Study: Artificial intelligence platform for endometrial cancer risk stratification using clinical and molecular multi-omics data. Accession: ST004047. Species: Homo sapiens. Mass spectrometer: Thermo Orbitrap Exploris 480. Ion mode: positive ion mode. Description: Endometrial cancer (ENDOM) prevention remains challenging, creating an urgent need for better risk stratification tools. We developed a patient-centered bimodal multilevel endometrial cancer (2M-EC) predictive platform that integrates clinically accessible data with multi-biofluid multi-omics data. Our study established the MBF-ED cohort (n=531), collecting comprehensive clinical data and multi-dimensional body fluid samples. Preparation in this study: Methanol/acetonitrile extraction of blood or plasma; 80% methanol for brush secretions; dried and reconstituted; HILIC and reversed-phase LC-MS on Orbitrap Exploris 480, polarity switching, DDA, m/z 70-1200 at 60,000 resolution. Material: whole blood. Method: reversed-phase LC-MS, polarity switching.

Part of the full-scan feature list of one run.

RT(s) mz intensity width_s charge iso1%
686 135.003 5.2e5 3 - -
686 118.086 4.5e5 3 - -
687 88.023 2.0e6 3 - -
687 124.024 2.7e6 39 - -
688 70.013 5.4e6 10 - -
688 75.055 1.7e6 5 - -
692 90.526 1.8e6 16 - -
694 104.992 3.3e6 9 - -
695 88.023 2.0e6 7 - -
697 97.991 1.8e6 5 - -
698 88.023 1.9e6 9 - -
699 70.013 4.6e6 9 - -
703 118.123 3.1e6 3 - -
707 70.013 4.0e6 9 - -
708 88.023 1.6e6 4 - -
709 119.019 1.2e6 28 - -
710 90.526 1.3e6 5 - -
713 119.019 1.3e6 4 - -
713 88.023 1.7e6 4 - -
